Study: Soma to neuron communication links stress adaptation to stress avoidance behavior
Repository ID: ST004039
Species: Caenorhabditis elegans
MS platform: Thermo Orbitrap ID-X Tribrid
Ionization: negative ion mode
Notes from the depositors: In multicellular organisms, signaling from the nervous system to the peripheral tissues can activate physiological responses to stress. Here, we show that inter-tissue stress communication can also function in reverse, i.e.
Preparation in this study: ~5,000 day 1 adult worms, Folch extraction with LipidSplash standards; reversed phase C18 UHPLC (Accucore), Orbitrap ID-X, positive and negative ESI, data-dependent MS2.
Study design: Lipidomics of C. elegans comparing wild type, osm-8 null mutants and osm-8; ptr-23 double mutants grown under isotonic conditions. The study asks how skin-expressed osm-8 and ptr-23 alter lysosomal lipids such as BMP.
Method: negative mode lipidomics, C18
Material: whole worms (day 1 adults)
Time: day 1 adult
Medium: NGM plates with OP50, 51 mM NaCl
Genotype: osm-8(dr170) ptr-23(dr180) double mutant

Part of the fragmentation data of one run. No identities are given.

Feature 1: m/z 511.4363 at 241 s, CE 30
56.9214 [140]  59.0139 [296]  61.9884 [205]  62.0083 [114]  285.7172 [126]
389.4509 [125]  495.1423 [224]  495.3254 [115]  511.4388 [1000]

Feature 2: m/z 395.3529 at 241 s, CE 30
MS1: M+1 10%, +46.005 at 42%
59.3243 [1000]  188.7490 [937]  277.6099 [881]

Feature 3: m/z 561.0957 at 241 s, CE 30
94.3084 [191]  155.7948 [167]  167.5350 [175]  231.3292 [156]  248.6932 [190]
284.9743 [190]  501.0761 [1000]  519.0817 [275]

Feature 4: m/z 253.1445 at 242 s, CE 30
209.1556 [1000]

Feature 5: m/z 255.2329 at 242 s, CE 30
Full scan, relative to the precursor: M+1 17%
255.1614 [9]  255.2002 [38]  255.2328 [1000]  255.2869 [5]  255.3037 [7]

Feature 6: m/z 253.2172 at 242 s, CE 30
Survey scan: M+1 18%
209.1544 [12]  253.2172 [1000]

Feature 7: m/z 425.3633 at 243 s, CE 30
59.0139 [1000]  81.8914 [799]  103.0699 [830]  371.1212 [811]

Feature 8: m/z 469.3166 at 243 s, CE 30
59.0138 [1000]  110.5022 [549]  310.6332 [538]  330.1211 [497]

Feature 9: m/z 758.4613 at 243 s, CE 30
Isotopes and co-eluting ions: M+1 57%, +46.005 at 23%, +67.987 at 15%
137.0971 [346]  181.0876 [889]  295.2653 [1000]

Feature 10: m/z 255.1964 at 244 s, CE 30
255.1611 [9]  255.1996 [46]  255.2329 [1000]

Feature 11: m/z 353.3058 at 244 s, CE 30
122.5744 [124]  157.5768 [121]  353.3105 [1000]

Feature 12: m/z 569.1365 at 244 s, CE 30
61.9885 [116]  87.0088 [96]  151.9093 [96]  163.9040 [96]  228.2058 [94]
291.2867 [100]  353.0364 [551]  421.1039 [120]  569.1378 [1000]
